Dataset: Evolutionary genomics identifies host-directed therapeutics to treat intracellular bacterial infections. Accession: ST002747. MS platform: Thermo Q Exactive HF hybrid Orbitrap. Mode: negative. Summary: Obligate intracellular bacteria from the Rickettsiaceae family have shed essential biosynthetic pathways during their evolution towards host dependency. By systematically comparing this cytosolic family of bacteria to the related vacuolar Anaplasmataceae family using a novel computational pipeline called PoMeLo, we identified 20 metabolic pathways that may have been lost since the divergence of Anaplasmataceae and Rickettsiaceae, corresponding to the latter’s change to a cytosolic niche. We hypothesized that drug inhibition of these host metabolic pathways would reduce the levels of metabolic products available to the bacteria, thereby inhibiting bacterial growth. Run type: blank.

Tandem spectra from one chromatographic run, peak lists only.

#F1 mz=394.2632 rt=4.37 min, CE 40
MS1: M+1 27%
# MAIN PEAKS (>20%)
61.9870 / 64.0031 / 301.7903
# OTHER PEAKS (<20%)
96.1128 / 261.8144

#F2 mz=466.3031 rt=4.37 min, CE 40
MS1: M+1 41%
# MAIN PEAKS (>20%)
61.9872 / 212.8413 / 257.0899 / 291.2339 / 301.8004

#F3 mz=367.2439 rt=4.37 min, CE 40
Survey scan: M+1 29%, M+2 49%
# MAIN PEAKS (>20%)
63.9392 / 65.0141 / 125.0771 / 202.9877 / 301.8117

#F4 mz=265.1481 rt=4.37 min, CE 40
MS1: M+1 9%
# MAIN PEAKS (>20%)
96.9589 / 265.1482
# OTHER PEAKS (<20%)
83.0708

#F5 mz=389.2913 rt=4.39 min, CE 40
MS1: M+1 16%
# MAIN PEAKS (>20%)
59.0127 / 63.9002 / 66.0799 / 132.9722 / 271.3185 / 301.7823

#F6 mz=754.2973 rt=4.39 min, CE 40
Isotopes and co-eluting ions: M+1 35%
# MAIN PEAKS (>20%)
118.9915 / 162.9815
# OTHER PEAKS (<20%)
168.9882 / 301.7824 / 312.2913

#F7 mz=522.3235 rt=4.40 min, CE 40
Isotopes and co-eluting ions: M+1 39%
# MAIN PEAKS (>20%)
61.9871 / 206.8547 / 256.7780 / 301.7914 / 396.8341

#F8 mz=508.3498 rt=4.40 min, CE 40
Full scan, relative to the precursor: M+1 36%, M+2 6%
# MAIN PEAKS (>20%)
61.9871 / 301.7957
# OTHER PEAKS (<20%)
51.2778 / 96.7881 / 102.7731 / 105.0305 / 336.5935 / 445.6400

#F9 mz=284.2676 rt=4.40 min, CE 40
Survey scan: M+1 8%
# MAIN PEAKS (>20%)
284.2678
# OTHER PEAKS (<20%)
59.0279 / 83.7600 / 88.5287 / 103.7600 / 117.2439 / 117.6359 / 162.5403

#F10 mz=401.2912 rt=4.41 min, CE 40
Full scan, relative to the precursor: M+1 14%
# MAIN PEAKS (>20%)
122.9972 / 143.8302 / 146.8727 / 301.7798

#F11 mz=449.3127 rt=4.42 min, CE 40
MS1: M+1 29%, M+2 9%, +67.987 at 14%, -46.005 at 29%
# MAIN PEAKS (>20%)
53.5739 / 60.8423 / 67.8391 / 69.3717 / 141.9391 / 216.5667 / 266.9942 / 301.7882

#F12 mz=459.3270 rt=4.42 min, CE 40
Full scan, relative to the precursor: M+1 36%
# MAIN PEAKS (>20%)
459.3256
# OTHER PEAKS (<20%)
189.8828 / 248.8534 / 298.7257 / 301.7938 / 354.8731

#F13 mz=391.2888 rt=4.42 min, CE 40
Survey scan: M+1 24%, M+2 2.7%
# MAIN PEAKS (>20%)
59.0125

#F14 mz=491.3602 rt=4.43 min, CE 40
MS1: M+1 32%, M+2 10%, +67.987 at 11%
# MAIN PEAKS (>20%)
54.4941 / 66.4238 / 67.8251 / 70.2934 / 121.3082 / 301.7686 / 301.8080

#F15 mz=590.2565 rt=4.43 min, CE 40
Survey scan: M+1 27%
# MAIN PEAKS (>20%)
105.9957 / 283.2649
# OTHER PEAKS (<20%)
56.9035 / 102.9603 / 169.0485 / 241.3008 / 437.7795 / 488.0366

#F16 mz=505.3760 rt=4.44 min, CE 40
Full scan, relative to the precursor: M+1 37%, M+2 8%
# MAIN PEAKS (>20%)
59.0126
# OTHER PEAKS (<20%)
56.8947 / 179.8955 / 255.8886 / 301.7810 / 445.3531

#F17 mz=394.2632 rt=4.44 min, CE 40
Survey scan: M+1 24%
# MAIN PEAKS (>20%)
61.9873 / 201.9796 / 250.0457 / 301.7694 / 301.8029 / 379.7072

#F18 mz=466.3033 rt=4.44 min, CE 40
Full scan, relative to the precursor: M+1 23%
# MAIN PEAKS (>20%)
59.0126 / 61.9874 / 301.7980 / 393.8040 / 456.2910

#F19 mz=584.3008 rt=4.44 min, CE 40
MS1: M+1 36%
# MAIN PEAKS (>20%)
312.2918
# OTHER PEAKS (<20%)
264.8700 / 301.7994 / 344.2475

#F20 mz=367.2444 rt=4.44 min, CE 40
# MAIN PEAKS (>20%)
135.1595 / 217.0030 / 301.7763 / 311.0851

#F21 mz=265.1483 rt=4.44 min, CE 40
# MAIN PEAKS (>20%)
96.9589 / 265.1485
# OTHER PEAKS (<20%)
53.0390 / 166.1067

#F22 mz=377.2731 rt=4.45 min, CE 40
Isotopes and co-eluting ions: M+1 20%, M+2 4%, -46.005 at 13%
# MAIN PEAKS (>20%)
51.7916 / 53.6851 / 58.5038 / 104.4594 / 117.1987 / 131.1512 / 193.0041 / 203.5977 / 301.7847

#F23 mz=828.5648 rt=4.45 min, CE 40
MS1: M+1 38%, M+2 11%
# MAIN PEAKS (>20%)
78.9577 / 241.0112 / 241.2172 / 288.2915 / 301.7726 / 301.8062 / 828.5661
# OTHER PEAKS (<20%)
115.9935 / 171.9871 / 182.1795 / 259.9831 / 265.9729 / 761.6361

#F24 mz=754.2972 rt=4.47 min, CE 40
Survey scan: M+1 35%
# MAIN PEAKS (>20%)
168.9881 / 212.9796 / 312.2905
# OTHER PEAKS (<20%)
54.0242 / 116.9937 / 118.9914 / 301.8029 / 377.7895 / 514.9542 / 669.7445

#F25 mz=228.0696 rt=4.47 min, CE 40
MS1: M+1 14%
# MAIN PEAKS (>20%)
141.0012 / 156.0113 / 228.0696
# OTHER PEAKS (<20%)
92.0492 / 219.0106

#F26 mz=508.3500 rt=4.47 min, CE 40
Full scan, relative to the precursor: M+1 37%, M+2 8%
# MAIN PEAKS (>20%)
61.9870 / 301.7829
# OTHER PEAKS (<20%)
61.0724 / 76.0437 / 164.9580 / 312.2280 / 314.8042

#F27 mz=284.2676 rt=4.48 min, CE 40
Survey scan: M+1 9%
# MAIN PEAKS (>20%)
284.2675
# OTHER PEAKS (<20%)
211.5874

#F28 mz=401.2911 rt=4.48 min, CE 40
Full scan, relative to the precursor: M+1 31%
# MAIN PEAKS (>20%)
203.0772 / 294.8669 / 301.7918 / 357.2567
# OTHER PEAKS (<20%)
174.1692

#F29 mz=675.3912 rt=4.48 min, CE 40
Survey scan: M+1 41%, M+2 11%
# MAIN PEAKS (>20%)
61.9872
# OTHER PEAKS (<20%)
86.0226 / 129.9389 / 301.7870 / 331.7565 / 370.3135

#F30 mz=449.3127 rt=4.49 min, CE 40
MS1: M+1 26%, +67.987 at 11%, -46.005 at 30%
# MAIN PEAKS (>20%)
62.0173 / 169.1720 / 301.8009 / 302.3130 / 363.1394

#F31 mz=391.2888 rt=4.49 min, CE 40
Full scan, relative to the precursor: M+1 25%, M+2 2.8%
# MAIN PEAKS (>20%)
59.0126

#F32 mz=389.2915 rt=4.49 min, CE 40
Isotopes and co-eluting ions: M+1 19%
# MAIN PEAKS (>20%)
51.5436 / 58.8164 / 59.0128 / 59.3265 / 59.8510 / 70.5623 / 110.7651 / 111.2479 / 187.8546 / 255.6707 / 301.7884

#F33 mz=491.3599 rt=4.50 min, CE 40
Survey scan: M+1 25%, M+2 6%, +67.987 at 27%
# MAIN PEAKS (>20%)
61.9868 / 120.6172 / 169.0609 / 195.3036 / 301.7827

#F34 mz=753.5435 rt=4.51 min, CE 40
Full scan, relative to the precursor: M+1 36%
# MAIN PEAKS (>20%)
78.9581 / 152.9954 / 241.2174 / 288.2917 / 301.7776 / 377.2114 / 666.5126
# OTHER PEAKS (<20%)
75.9587 / 230.9521 / 691.5879 / 726.1645

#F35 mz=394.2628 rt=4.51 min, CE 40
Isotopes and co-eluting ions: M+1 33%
# MAIN PEAKS (>20%)
61.9871 / 213.7836 / 296.2022 / 301.7674 / 301.8015

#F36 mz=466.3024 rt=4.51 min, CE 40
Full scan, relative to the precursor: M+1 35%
# MAIN PEAKS (>20%)
59.0130 / 61.9874 / 66.6699 / 301.7974

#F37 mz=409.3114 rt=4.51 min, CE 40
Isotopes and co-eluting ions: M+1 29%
# MAIN PEAKS (>20%)
391.2359 / 409.3104
# OTHER PEAKS (<20%)
113.0204 / 339.6926

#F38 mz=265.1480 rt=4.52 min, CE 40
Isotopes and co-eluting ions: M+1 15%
# MAIN PEAKS (>20%)
96.9589 / 265.1479
# OTHER PEAKS (<20%)
63.4425 / 107.4568 / 123.0547

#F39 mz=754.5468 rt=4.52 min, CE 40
# MAIN PEAKS (>20%)
78.9579 / 110.0484 / 152.9955 / 168.9880 / 241.2172 / 242.2204 / 301.7957 / 312.2913 / 403.2201 / 415.7964 / 590.3162 / 667.5012

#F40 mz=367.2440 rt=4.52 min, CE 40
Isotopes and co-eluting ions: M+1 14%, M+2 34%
# MAIN PEAKS (>20%)
202.9856 / 277.8376 / 321.1806 / 339.9345

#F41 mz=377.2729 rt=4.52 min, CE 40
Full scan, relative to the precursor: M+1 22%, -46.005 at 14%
# MAIN PEAKS (>20%)
258.1918 / 301.7681 / 301.8096 / 314.9384

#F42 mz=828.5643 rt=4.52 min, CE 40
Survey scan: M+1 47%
# MAIN PEAKS (>20%)
78.9580 / 241.0110 / 241.2171 / 288.2911 / 301.7841 / 301.8214 / 437.2300 / 482.0586 / 633.8027 / 828.5639

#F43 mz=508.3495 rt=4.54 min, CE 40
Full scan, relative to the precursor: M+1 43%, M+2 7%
# MAIN PEAKS (>20%)
61.9870
# OTHER PEAKS (<20%)
86.0017 / 91.0797 / 132.9050 / 301.7861

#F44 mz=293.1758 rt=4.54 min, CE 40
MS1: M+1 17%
# MAIN PEAKS (>20%)
96.9589 / 136.0883 / 193.1592 / 220.1470 / 221.1543 / 236.1045 / 293.1780
# OTHER PEAKS (<20%)
70.9214 / 77.9141 / 107.9714 / 166.8018 / 192.1151 / 249.1862

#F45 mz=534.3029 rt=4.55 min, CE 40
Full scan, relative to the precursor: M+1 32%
# MAIN PEAKS (>20%)
301.7945 / 312.2913
# OTHER PEAKS (<20%)
100.3154 / 185.1755

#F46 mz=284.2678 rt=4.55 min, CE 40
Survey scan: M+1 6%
# MAIN PEAKS (>20%)
284.2677
# OTHER PEAKS (<20%)
51.3996 / 61.9868 / 87.1853 / 87.6554 / 111.7250 / 116.7711 / 136.0981

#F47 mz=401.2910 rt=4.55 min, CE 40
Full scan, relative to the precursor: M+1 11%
# MAIN PEAKS (>20%)
61.8326 / 67.4087 / 212.3418 / 222.2933 / 301.7766

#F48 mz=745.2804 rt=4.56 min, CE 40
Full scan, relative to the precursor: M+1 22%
# MAIN PEAKS (>20%)
61.9870 / 301.7912
# OTHER PEAKS (<20%)
53.9290 / 66.8841 / 117.9956 / 305.6762 / 455.2344 / 519.1160 / 532.7554 / 563.6945

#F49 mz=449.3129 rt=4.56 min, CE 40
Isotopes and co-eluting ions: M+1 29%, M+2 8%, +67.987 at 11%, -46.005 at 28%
# MAIN PEAKS (>20%)
61.9297 / 239.1937 / 301.8030 / 446.1554

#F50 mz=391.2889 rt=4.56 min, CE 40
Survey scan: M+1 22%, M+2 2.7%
# MAIN PEAKS (>20%)
59.0125

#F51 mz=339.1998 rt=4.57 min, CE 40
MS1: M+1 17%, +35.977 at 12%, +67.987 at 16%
# MAIN PEAKS (>20%)
183.0114 / 339.2000
# OTHER PEAKS (<20%)
55.9997 / 61.9621 / 63.8963 / 71.9263 / 301.8034 / 325.7386

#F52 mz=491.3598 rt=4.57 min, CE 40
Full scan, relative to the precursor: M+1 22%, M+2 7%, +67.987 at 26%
# MAIN PEAKS (>20%)
81.5654 / 177.6218 / 301.8051

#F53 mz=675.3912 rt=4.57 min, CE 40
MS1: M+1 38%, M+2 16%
# MAIN PEAKS (>20%)
61.9872
# OTHER PEAKS (<20%)
301.7726 / 391.0893 / 642.1057 / 654.3893

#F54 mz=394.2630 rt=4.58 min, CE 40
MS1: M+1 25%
# MAIN PEAKS (>20%)
61.9871 / 301.7943
# OTHER PEAKS (<20%)
86.8781 / 265.9362 / 383.1356 / 391.0157

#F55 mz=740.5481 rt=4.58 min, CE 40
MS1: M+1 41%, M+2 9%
# MAIN PEAKS (>20%)
241.2167 / 288.2924 / 740.5488
# OTHER PEAKS (<20%)
64.9377 / 78.9580 / 116.9826 / 152.9951 / 301.7898 / 521.4349 / 526.4285

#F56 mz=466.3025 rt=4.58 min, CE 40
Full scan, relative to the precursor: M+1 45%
# MAIN PEAKS (>20%)
61.9873 / 115.0660 / 259.3026 / 300.7065 / 301.7769 / 301.8109

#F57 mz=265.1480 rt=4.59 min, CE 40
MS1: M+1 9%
# MAIN PEAKS (>20%)
96.9589 / 265.1479
# OTHER PEAKS (<20%)
69.9605 / 128.0174

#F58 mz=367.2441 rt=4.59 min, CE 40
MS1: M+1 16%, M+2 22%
# MAIN PEAKS (>20%)
52.9157 / 128.0943 / 198.0664 / 202.9859 / 301.7844

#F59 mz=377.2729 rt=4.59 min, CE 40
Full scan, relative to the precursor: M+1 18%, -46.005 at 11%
# MAIN PEAKS (>20%)
73.0910 / 112.0303 / 116.9084 / 135.1207 / 283.8940 / 301.8045

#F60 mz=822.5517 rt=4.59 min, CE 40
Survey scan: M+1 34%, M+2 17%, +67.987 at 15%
# MAIN PEAKS (>20%)
61.9873 / 241.2182 / 288.2921 / 301.8034 / 740.5513
# OTHER PEAKS (<20%)
78.9581 / 146.0133 / 152.9954 / 215.7988 / 250.0971 / 300.2062 / 432.8069

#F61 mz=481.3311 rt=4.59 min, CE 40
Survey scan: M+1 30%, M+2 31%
# MAIN PEAKS (>20%)
57.0345 / 259.9915 / 301.7817 / 301.8140

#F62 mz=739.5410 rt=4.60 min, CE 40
# MAIN PEAKS (>20%)
241.2173 / 287.2861 / 301.8026 / 739.5426
# OTHER PEAKS (<20%)
56.9961 / 78.9581 / 79.0829 / 84.0729 / 90.0982 / 152.9962 / 334.6548

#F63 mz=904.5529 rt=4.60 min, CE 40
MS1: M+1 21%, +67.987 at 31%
# MAIN PEAKS (>20%)
78.9576 / 241.2173 / 280.3150 / 288.2926 / 301.7945 / 631.0064 / 740.5500
